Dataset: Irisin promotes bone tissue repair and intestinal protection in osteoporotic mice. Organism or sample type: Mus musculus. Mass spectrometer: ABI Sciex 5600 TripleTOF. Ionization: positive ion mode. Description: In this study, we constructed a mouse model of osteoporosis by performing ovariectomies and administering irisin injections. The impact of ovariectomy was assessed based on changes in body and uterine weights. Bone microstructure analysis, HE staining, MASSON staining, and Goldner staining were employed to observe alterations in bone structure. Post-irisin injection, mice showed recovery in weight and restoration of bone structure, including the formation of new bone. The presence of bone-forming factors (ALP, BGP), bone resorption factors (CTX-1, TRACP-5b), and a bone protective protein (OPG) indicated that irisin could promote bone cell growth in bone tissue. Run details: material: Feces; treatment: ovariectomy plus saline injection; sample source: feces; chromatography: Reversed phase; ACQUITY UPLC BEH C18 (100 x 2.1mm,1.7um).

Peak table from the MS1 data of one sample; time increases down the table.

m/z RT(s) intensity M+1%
81.0706 6 4.0e7 -
90.5264 15 3.0e7 -
113.9641 16 1.5e7 -
81.0706 22 4.0e7 -
99.0809 22 1.1e8 -
113.9641 22 1.5e7 -
141.9590 22 1.2e7 -
81.0706 31 3.9e7 -
113.9641 31 1.6e7 -
141.9589 33 1.3e7 -
82.0145 33 2.0e7 -
83.5365 34 2.3e7 -
84.9603 35 1.7e7 -
81.5213 35 4.7e7 -
95.0444 35 2.2e7 -
82.5377 36 9.0e8 1
94.0456 36 1.6e8 -
83.0381 37 7.3e7 -
91.0281 37 1.5e7 -
82.5377 37 8.7e8 0
82.0146 37 2.6e8 2
151.0356 38 4.9e8 3
94.0456 38 2.6e8 1
90.5264 38 2.3e8 -
83.5364 38 1.5e8 -
83.0382 38 1.1e8 -
152.0364 38 5.7e7 9
95.0444 38 3.9e7 -
94.5461 38 2.7e7 -
143.9970 38 1.9e7 -
99.5316 38 1.6e7 -
84.0381 38 1.1e7 -
86.9933 38 1.1e7 -
141.0511 38 9.9e6 12
111.0608 38 9.3e6 -
110.0091 39 3.9e8 12
123.0407 39 3.4e8 4
82.0146 39 3.0e8 2
128.0195 39 2.7e8 3
125.9866 39 1.9e8 3
100.0249 39 1.4e8 1
242.0001 39 1.3e8 24
223.9895 39 9.9e7 24
81.5213 39 9.2e7 -
265.0161 39 9.1e7 27
84.9603 39 7.4e7 1
167.0131 39 4.4e7 6
124.0415 39 4.0e7 6
83.0153 39 3.8e7 4
129.0204 39 3.3e7 8
97.9919 39 2.0e7 -
101.0257 39 1.9e7 5
94.5471 39 1.6e7 -
91.0281 39 1.6e7 -
218.9841 39 1.6e7 27
257.9777 39 1.3e7 17
200.9734 39 1.3e7 -
102.9707 39 9.3e6 -
239.9671 39 7.4e7 11
251.1607 39 2.1e7 11
216.9511 39 2.0e7 11
198.9403 39 1.3e7 12
280.9936 39 9.3e6 15
90.5264 40 2.3e8 -
147.1131 40 2.7e7 7
130.0865 40 1.1e7 -
82.5377 41 8.7e8 -
104.1075 42 3.9e7 -
90.9773 44 2.2e7 -
226.9521 44 2.1e7 -
242.9260 45 1.9e7 -
122.9249 45 1.0e7 -
134.0191 45 1.4e7 -
104.1075 46 3.6e8 5
140.0684 46 7.4e7 6
302.2444 46 2.1e7 16
265.1124 46 1.8e7 10
219.0271 46 1.5e7 6
151.6256 47 2.0e8 17
156.0424 47 6.2e7 5
221.1866 47 3.8e7 9
203.0531 47 3.1e7 5
133.0597 47 1.9e7 -
381.0800 47 1.3e7 11
137.0711 47 1.2e7 -
148.0042 47 1.1e7 -
90.0556 47 9.6e7 3
162.1128 47 9.3e7 8
104.0711 47 6.6e7 4
170.0330 47 2.8e7 -
136.0483 47 2.6e7 -
154.0589 47 2.3e7 -
198.0853 47 2.0e7 -
152.0223 47 1.6e7 -
257.1476 47 1.6e7 -
214.0592 47 1.6e7 -
120.1022 47 9.9e6 -
365.1061 47 9.2e6 12
132.0770 48 7.1e8 4
114.0666 48 2.4e8 4
